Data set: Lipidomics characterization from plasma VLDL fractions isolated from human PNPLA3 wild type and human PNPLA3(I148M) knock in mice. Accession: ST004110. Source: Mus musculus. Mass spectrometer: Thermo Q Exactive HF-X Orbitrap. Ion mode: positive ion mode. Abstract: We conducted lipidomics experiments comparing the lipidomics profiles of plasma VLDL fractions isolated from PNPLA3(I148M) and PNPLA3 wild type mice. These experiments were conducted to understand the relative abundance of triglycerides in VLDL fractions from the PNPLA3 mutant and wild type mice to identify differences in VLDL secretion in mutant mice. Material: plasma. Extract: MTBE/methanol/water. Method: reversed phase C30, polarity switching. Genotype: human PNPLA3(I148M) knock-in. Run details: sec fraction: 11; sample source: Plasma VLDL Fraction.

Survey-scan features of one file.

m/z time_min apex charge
206.1904 1.20 1.0e5 -
442.3371 1.20 1.0e5 -
278.1538 1.22 3.3e5 -
310.2222 1.22 2.6e5 -
280.0966 1.22 2.3e5 -
266.1962 1.22 2.3e5 -
293.1721 1.22 2.3e5 -
257.1721 1.22 2.2e5 -
251.1639 1.22 1.9e5 -
234.1852 1.22 1.8e5 -
221.1749 1.22 1.8e5 -
253.1790 1.22 1.8e5 -
239.1639 1.22 1.6e5 -
272.1854 1.22 1.6e5 -
295.1883 1.22 1.6e5 -
272.2219 1.22 1.5e5 -
311.1833 1.22 1.4e5 -
324.2378 1.22 1.3e5 -
249.1700 1.22 1.3e5 -
335.1829 1.22 1.1e5 -
316.2117 1.22 1.0e5 -
330.2273 1.22 1.0e5 -
220.2060 1.22 1.0e5 -
293.1087 1.23 2.7e5 -
304.1754 1.23 1.7e5 -
223.1693 1.23 1.6e5 -
378.2124 1.23 1.3e5 -
235.1694 1.23 1.3e5 -
238.2012 1.23 1.2e5 -
300.2167 1.23 1.1e5 -
346.2223 1.23 9.8e4 -
367.2094 1.23 9.7e4 -
241.1796 1.25 1.4e5 -
288.2171 1.25 1.3e5 -
247.1540 1.25 1.3e5 -
307.1881 1.25 1.2e5 -
267.1948 1.25 1.2e5 -
277.1778 1.25 1.1e5 -
235.1905 1.26 1.7e5 -
229.1992 1.26 1.6e5 -
301.1044 1.26 1.5e5 -
302.2330 1.26 1.3e5 -
359.9539 1.26 1.3e5 -
304.2118 1.26 1.3e5 -
318.2275 1.26 1.2e5 -
297.2040 1.26 1.1e5 -
357.9561 1.28 2.5e5 -
211.1096 1.28 1.2e5 -
255.1953 1.30 1.3e5 -
436.3171 1.33 3.6e5 1
312.1800 1.33 2.3e5 -
340.2114 1.33 2.3e5 -
343.2092 1.33 2.0e5 -
421.3174 1.33 1.9e5 -
306.2903 1.33 1.8e5 -
242.2115 1.33 1.6e5 -
340.1903 1.33 1.5e5 -
310.2355 1.33 1.5e5 -
398.2413 1.33 1.3e5 -
464.3234 1.33 1.2e5 -
323.1822 1.33 9.5e4 -
283.1668 1.34 1.1e5 -
294.2275 1.36 3.8e5 -
338.2535 1.36 3.8e5 -
277.2011 1.36 1.8e5 -
270.2063 1.37 1.4e5 -
321.2270 1.37 1.3e5 -
239.1406 1.37 1.2e5 -
294.2638 1.37 1.0e5 -
353.0784 1.39 3.9e5 -
320.2067 1.39 1.1e5 -
403.1863 1.40 2.0e5 -
285.2049 1.40 1.1e5 -
209.1537 1.43 2.7e5 -
237.1849 1.43 2.2e5 -
651.2206 1.43 1.3e5 -
341.1934 1.45 1.5e5 -
388.1751 1.45 9.6e4 -
343.2953 1.46 1.3e5 -
260.2010 1.46 1.2e5 -
334.2224 1.46 1.1e5 -
227.2005 1.46 1.1e5 -
303.1937 1.46 9.8e4 -
263.2005 1.49 1.7e5 -
298.2374 1.49 1.4e5 -
324.2743 1.49 1.2e5 -
307.2480 1.49 1.1e5 -
214.2529 1.51 1.4e5 -
243.0838 1.51 1.1e5 -
250.1590 1.53 1.7e5 -
242.2841 1.53 1.2e5 -
251.2005 1.53 9.6e4 -
270.2427 1.54 1.1e5 -
250.2165 1.55 1.1e5 -
328.1513 1.55 1.1e5 -
234.2215 1.55 1.0e5 -
209.1900 1.57 1.5e5 -
271.1692 1.58 1.4e5 -
337.2348 1.58 1.1e5 -
316.2846 1.58 9.8e4 -
287.2003 1.58 9.5e4 -
201.0082 1.60 3.5e5 -
256.0866 1.60 2.4e5 -
223.9884 1.60 1.3e5 -
286.0244 1.61 1.7e5 -
258.2217 1.63 1.5e5 -
211.1440 1.63 1.0e5 -
289.2373 1.64 2.7e5 -
348.2383 1.64 1.3e5 -
329.2084 1.66 1.4e5 -
307.2265 1.66 1.4e5 -
257.0995 1.66 1.0e5 -
289.2160 1.67 1.4e5 -
324.2532 1.67 1.1e5 -
264.1746 1.69 3.0e5 -
294.2430 1.69 1.3e5 -
265.1777 1.71 1.3e5 -
321.2417 1.72 1.4e5 -
432.2214 1.74 2.0e5 -
382.1132 1.74 1.3e5 -
303.2315 1.74 9.7e4 -
481.1947 1.76 1.0e5 -
387.1911 1.78 2.5e5 1
416.2062 1.78 2.4e5 -
707.2831 1.78 2.4e5 1
402.2273 1.78 1.9e5 -
417.4050 1.81 1.4e5 -
403.2225 1.81 9.6e4 -
354.3001 1.84 1.1e5 -
252.1957 1.85 2.9e5 -
330.1800 1.85 2.6e5 -
232.1122 1.85 2.5e5 -
309.2421 1.85 2.1e5 -
310.1796 1.85 1.0e5 -
326.2450 1.85 1.0e5 -
211.1096 1.87 3.7e5 -
311.2092 1.87 3.6e5 1
313.1432 1.87 1.8e5 -
326.2689 1.87 1.7e5 -
265.2161 1.87 1.1e5 -
273.2212 1.87 1.1e5 -
289.1537 1.90 2.2e5 -
331.2250 1.90 1.2e5 -
421.2326 1.93 1.4e5 -
209.0810 1.94 1.9e5 -
269.2474 1.94 1.3e5 -
443.4208 1.94 1.1e5 -
316.3209 1.96 1.6e5 -
367.2226 1.96 1.1e5 -
342.1675 1.97 2.7e5 -
302.3053 1.97 2.1e5 -
317.1147 1.97 1.2e5 -
201.0083 1.99 2.1e5 -
664.4636 2.00 1.8e5 1
265.1432 2.00 1.6e5 -
205.0861 2.00 1.3e5 -
300.2897 2.02 1.3e5 -
708.4899 2.02 9.5e4 -
475.4471 2.03 3.4e5 1
620.4374 2.03 2.4e5 1
576.4111 2.06 3.4e5 1
577.3853 2.08 1.4e5 -
228.2686 2.08 1.2e5 -
572.4371 2.11 1.3e5 -
308.2793 2.12 1.1e5 -
273.1847 2.12 1.1e5 -
398.9942 2.12 1.0e5 -
444.3320 2.14 3.9e5 1
528.4111 2.14 2.0e5 1
400.3058 2.17 3.0e5 -
484.3847 2.17 2.5e5 1
361.2348 2.17 1.1e5 -
258.2792 2.18 3.7e5 1
440.3584 2.18 2.9e5 -
501.4628 2.18 2.3e5 1
396.3322 2.18 2.1e5 -
356.2787 2.18 1.6e5 -
269.2088 2.24 2.1e5 -
247.2267 2.24 1.1e5 -
343.3682 2.26 1.2e5 -
305.1571 2.28 3.0e5 -
256.0867 2.28 2.3e5 -
201.0083 2.28 2.2e5 -
223.9884 2.28 1.8e5 -
286.0246 2.28 1.6e5 -
243.0194 2.28 1.1e5 -
204.1343 2.28 1.0e5 -
264.2532 2.30 1.1e5 -
425.2146 2.31 2.7e5 1
403.2329 2.33 3.1e5 1
329.2106 2.43 1.9e5 1
369.3838 2.43 1.6e5 -
448.3376 2.46 1.1e5 -
445.4365 2.51 2.8e5 1
306.2637 2.54 1.7e5 -
482.3245 2.55 1.2e5 -
297.2402 2.55 1.2e5 -
289.2372 2.57 1.6e5 -
311.2189 2.58 1.5e5 -
502.3743 2.60 1.1e5 -
